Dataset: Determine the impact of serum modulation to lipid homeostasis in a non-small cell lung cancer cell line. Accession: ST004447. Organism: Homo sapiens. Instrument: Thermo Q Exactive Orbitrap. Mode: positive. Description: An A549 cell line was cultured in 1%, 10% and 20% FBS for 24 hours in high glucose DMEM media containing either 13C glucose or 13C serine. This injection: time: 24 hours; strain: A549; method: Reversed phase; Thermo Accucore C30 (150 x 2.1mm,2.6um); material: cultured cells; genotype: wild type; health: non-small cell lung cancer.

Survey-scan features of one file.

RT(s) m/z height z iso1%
1036 338.144 1.1e5 - -
1037 790.517 1.4e5 - -
1037 712.525 1.1e5 - -
1037 811.495 1.1e5 - -
1037 768.592 4.6e5 - -
1037 718.478 1.2e5 - -
1038 696.495 7.1e5 1 48
1038 699.505 1.7e5 - -
1038 778.572 1.1e5 - -
1039 751.576 4.4e5 1 69
1039 389.111 1.9e5 - -
1039 705.515 1.4e5 - -
1040 738.563 1.1e6 - -
1040 764.579 9.0e5 - -
1040 742.577 5.3e5 - -
1040 691.573 4.1e5 1 44
1040 778.534 3.9e5 - -
1040 714.542 3.2e5 - -
1040 781.542 2.9e5 - -
1040 716.556 2.2e5 - -
1040 841.592 2.1e5 - -
1040 800.588 1.5e5 - -
1040 254.161 1.2e5 - -
1040 769.596 7.3e5 1 37
1040 834.217 5.7e5 1 78
1040 837.579 1.9e5 - -
1040 746.590 1.4e5 - -
1040 281.050 1.3e5 - -
1040 315.195 1.2e5 - -
1041 783.513 3.3e5 1 41
1041 1009.826 1.7e5 - -
1041 540.502 1.7e5 - -
1041 556.172 1.5e5 - -
1041 399.250 1.1e5 - -
1041 839.584 2.5e5 1 54
1041 741.607 1.9e5 - -
1041 678.541 1.8e5 - -
1041 343.294 1.2e5 - -
1042 776.578 1.0e6 1 51
1042 828.549 9.4e5 1 55
1042 752.519 7.6e5 - -
1042 726.055 4.4e5 - -
1042 1077.841 2.6e5 1 71
1042 739.600 2.6e5 - -
1042 728.062 2.0e5 - -
1042 350.326 1.3e5 - -
1042 791.539 1.2e5 - -
1042 847.532 1.1e5 - -
1043 755.589 4.9e5 - -
1043 858.578 2.5e5 - -
1043 727.651 2.2e5 - -
1043 494.475 2.0e5 - -
1043 356.068 1.5e5 - -
1043 276.950 1.4e5 - -
1043 730.069 1.4e5 1 68
1043 666.482 1.2e5 - -
1043 735.587 1.1e6 1 36
1043 715.065 3.6e5 - -
1043 1076.839 2.7e5 2 154
1043 685.563 2.5e5 - -
1043 1065.847 2.5e5 2 101
1043 1080.350 2.1e5 2 70
1043 787.525 1.5e5 - -
1043 795.549 1.5e5 - -
1043 844.522 1.4e5 - -
1043 778.227 1.2e5 - -
1043 1070.862 1.2e5 - -
1044 429.088 1.6e5 - -
1044 1067.856 1.5e5 - -
1044 753.523 5.0e5 - -
1044 721.061 2.1e5 - -
1044 695.628 1.2e5 - -
1045 857.574 6.4e5 - -
1045 623.308 2.3e5 - -
1045 726.648 2.2e5 - -
1045 847.632 1.9e5 - -
1045 727.058 1.4e5 - -
1045 743.532 4.1e5 - -
1045 774.250 2.3e5 - -
1045 941.670 2.0e5 - -
1045 720.058 1.8e5 - -
1045 240.109 1.6e5 - -
1045 712.336 1.6e5 - -
1046 841.612 3.8e5 1 67
1046 747.501 3.3e5 - -
1046 840.609 3.0e5 - -
1046 732.622 2.5e5 - -
1046 1078.341 1.9e5 - -
1046 750.511 1.7e5 - -
1046 776.250 1.4e5 - -
1046 849.633 1.3e5 - -
1047 740.557 7.4e5 - -
1047 752.556 6.8e5 - -
1047 745.575 4.0e5 1 52
1047 825.598 3.2e5 - -
1047 733.626 2.9e5 - -
1047 749.588 2.1e5 - -
1047 716.045 1.6e5 - -
1047 729.067 1.6e5 - -
1047 341.098 1.1e5 - -
